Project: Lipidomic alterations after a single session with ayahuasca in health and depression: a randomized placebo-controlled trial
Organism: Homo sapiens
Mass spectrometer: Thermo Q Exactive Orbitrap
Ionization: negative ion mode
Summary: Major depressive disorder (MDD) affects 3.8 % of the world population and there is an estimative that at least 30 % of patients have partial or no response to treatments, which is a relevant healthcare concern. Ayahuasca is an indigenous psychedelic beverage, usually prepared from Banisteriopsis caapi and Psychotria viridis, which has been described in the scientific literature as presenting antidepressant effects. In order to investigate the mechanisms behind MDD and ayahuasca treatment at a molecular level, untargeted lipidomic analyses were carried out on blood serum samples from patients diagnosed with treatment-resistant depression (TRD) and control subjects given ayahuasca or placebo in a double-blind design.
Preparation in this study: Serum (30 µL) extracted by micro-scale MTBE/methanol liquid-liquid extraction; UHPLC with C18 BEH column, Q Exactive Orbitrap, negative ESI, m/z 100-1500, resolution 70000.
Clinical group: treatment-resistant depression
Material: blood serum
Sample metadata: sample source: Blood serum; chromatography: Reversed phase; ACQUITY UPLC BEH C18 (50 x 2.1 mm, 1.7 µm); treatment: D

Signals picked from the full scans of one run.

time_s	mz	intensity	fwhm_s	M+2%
450	231.0871	1.3e5	19	-
450	408.8704	1.3e5	7	-
450	474.8538	1.1e5	14	-
450	243.1600	1.1e5	47	-
450	476.9847	1.0e5	13	-
450	293.9455	9.9e4	18	-
450	171.0662	9.0e4	43	-
450	134.8651	2.1e5	15	-
450	417.1005	1.5e5	7	-
450	565.2677	1.3e5	8	-
450	298.1564	1.1e5	14	-
450	375.1661	9.8e4	44	-
450	319.0337	9.7e4	12	-
450	209.0043	9.2e4	31	-
450	175.0974	8.8e4	19	-
450	213.0155	8.5e4	12	-
450	415.2338	8.2e4	20	-
451	217.0136	2.6e5	10	-
451	445.2567	2.3e5	9	-
451	417.0902	1.9e5	8	-
451	149.0094	1.2e5	37	-
451	514.3043	1.1e5	8	-
451	126.9871	1.0e5	11	-
451	269.0131	9.9e4	22	-
451	490.8735	9.9e4	14	-
451	245.1030	9.2e4	45	-
451	249.1496	8.9e4	40	-
451	183.0047	8.8e4	107	-
452	116.9209	2.2e5	10	-
452	354.0136	2.0e5	9	-
452	497.3150	1.4e5	9	-
452	168.0302	1.3e5	17	-
452	216.0043	1.3e5	14	-
453	125.8999	1.3e5	9	-
453	140.9733	1.1e5	9	-
453	221.9993	9.6e4	83	-
453	285.2069	1.2e5	13	-
453	233.9785	9.3e4	27	-
453	614.9841	8.3e4	9	-
454	229.0446	9.0e4	25	-
454	418.9131	8.2e4	12	-
455	146.9595	1.4e5	6	-
455	200.9451	1.1e5	19	-
455	301.0106	8.7e4	17	-
455	219.9991	8.4e4	14	-
455	190.8945	1.4e5	28	-
456	204.0263	1.1e5	8	-
456	347.8782	9.7e4	12	-
456	378.9850	9.0e4	7	-
456	122.0248	8.4e4	12	-
457	146.9708	1.2e5	15	-
457	270.8985	1.2e5	34	-
457	161.0455	7.9e4	18	-
458	141.0225	2.8e5	23	-
458	217.0137	2.2e5	6	-
458	396.9829	1.0e5	15	-
459	469.8851	1.3e5	22	-
459	140.9128	1.2e5	24	-
459	290.9059	8.3e4	15	-
460	146.9598	1.7e5	10	-
460	173.1182	1.2e5	41	-
461	146.9720	1.8e5	25	-
461	197.9631	1.5e5	25	-
461	433.9553	1.0e5	22	-
461	286.9507	9.9e4	9	-
461	442.8664	8.5e4	20	-
461	412.8738	8.2e4	9	-
461	118.0411	9.7e4	20	-
461	140.9862	8.5e4	7	-
461	301.1292	8.1e4	10	-
462	188.8975	2.0e5	23	-
462	375.2026	9.7e4	15	-
462	424.8562	8.7e4	18	-
463	185.0277	8.8e4	6	-
463	149.0607	8.1e4	14	-
464	178.0954	9.0e4	88	-
464	469.3115	8.8e4	6	-
464	336.8937	7.9e4	24	-
464	217.1080	9.4e4	71	-
464	141.0245	9.3e4	5	-
465	293.8911	2.8e5	157	-
465	243.9530	1.3e5	18	-
465	365.8884	1.1e5	21	-
465	396.1462	1.1e5	18	-
465	585.3306	9.7e4	7	-
465	303.1451	9.4e4	4	-
465	230.0280	9.0e4	15	-
466	217.0896	8.5e4	7	-
467	209.0042	9.1e4	9	-
467	412.8955	8.7e4	7	-
467	255.9605	8.3e4	15	-
468	146.9604	1.3e5	15	-
468	385.9704	1.1e5	25	-
468	225.1131	1.0e5	20	-
469	227.1290	9.9e4	23	-
469	274.9717	3.8e5	41	-
469	141.0124	2.0e5	6	-
469	257.1030	1.2e5	21	-
469	352.9488	1.1e5	18	-
469	283.1915	9.9e4	44	-
469	165.0408	9.6e4	23	-
469	357.1919	9.6e4	52	-
469	231.0872	7.9e4	7	-
470	141.0627	1.1e5	5	-
470	465.5791	8.8e4	7	-
471	424.1777	1.0e5	12	-
471	233.9785	8.7e4	7	-
471	371.1705	8.7e4	23	-
471	407.1870	8.7e4	6	-
471	316.9247	8.6e4	9	-
472	660.5531	1.1e5	4	-
472	445.2428	8.9e4	20	-
472	301.1656	8.7e4	9	-
472	227.0927	8.2e4	4	-
472	406.9361	8.7e4	24	-
473	146.9598	1.2e5	12	-
473	251.1482	8.3e4	11	-
474	580.3624	3.0e5	11	-
474	430.8352	1.1e5	33	-
474	548.3130	8.7e4	8	-
474	598.2191	8.1e4	10	-
475	470.2603	1.3e5	38	-
475	572.8043	1.2e5	19	-
475	236.9530	9.6e4	7	-
475	123.0564	8.6e4	4	-
476	379.2521	2.5e5	40	-
476	581.3655	1.0e5	5	-
476	331.1764	9.1e4	19	-
477	440.2501	1.2e5	10	-
477	112.0015	9.6e4	3	-
477	139.0764	8.8e4	8	-
477	142.9097	8.3e4	29	-
477	396.8772	8.0e4	5	-
477	341.1961	9.9e4	20	-
478	625.2366	1.2e5	12	-
478	129.0193	1.2e5	115	-
478	372.8654	9.7e4	33	-
478	301.0775	9.6e4	12	-
478	231.0872	8.9e4	7	-
479	248.0798	1.7e5	20	-
479	417.3395	1.4e5	11	-
479	327.2537	1.2e5	28	-
480	329.1605	1.1e5	88	-
480	435.8605	9.9e4	20	-
480	243.9530	9.5e4	4	-
480	122.0329	9.3e4	15	-
480	473.2748	8.7e4	9	-
480	203.0293	1.7e5	16	-
480	201.0768	1.3e5	31	-
480	397.3307	1.1e5	7	-
480	438.2783	1.0e5	3	-
480	345.1554	1.0e5	30	-
480	343.1759	8.8e4	18	-
480	375.1662	8.0e4	7	-
481	137.0275	3.8e5	174	-
481	624.2355	2.1e5	30	-
481	472.2850	1.2e5	10	-
481	116.0798	1.0e5	12	-
481	403.1961	9.4e4	24	-
481	245.1030	8.1e4	13	-
482	333.1553	1.1e5	19	-
482	229.1445	7.9e4	3	-
482	548.2573	3.6e5	33	-
482	300.0809	1.7e5	25	-
482	276.9428	1.4e5	11	-
482	140.9719	1.3e5	47	-
482	327.1804	1.2e5	32	-
482	337.2047	9.2e4	9	-
482	371.2080	8.5e4	9	-
483	845.6113	4.8e5	46	-
483	311.2954	4.8e5	46	-
483	569.2226	1.5e5	22	-
483	466.4334	1.4e5	12	-
483	599.2152	1.3e5	21	-
483	431.2281	1.2e5	11	-
483	415.2331	1.2e5	27	-
483	255.1239	1.1e5	22	-
484	331.1397	1.5e5	35	-
484	140.9128	1.3e5	9	-
484	155.1077	1.2e5	27	-
484	168.0301	1.1e5	11	-
484	352.9489	9.6e4	5	-
485	227.1654	1.7e5	33	-
485	299.1498	1.3e5	23	-
485	215.1652	9.4e4	5	-
485	659.5499	4.6e5	22	-
485	485.2135	1.3e5	13	-
485	503.2857	9.5e4	4	-
485	241.1808	8.0e4	3	-
485	354.0139	7.9e4	6	-
486	685.6001	1.6e5	25	-
486	183.0330	1.2e5	7	-
486	283.1549	8.5e4	4	-
487	137.0273	3.3e5	6	-
487	375.8941	1.5e5	37	-
487	134.8650	1.4e5	8	-
487	140.9725	1.2e5	5	-
487	452.0729	1.1e5	12	-
487	313.2385	9.7e4	10	-
487	113.9262	9.6e4	12	-
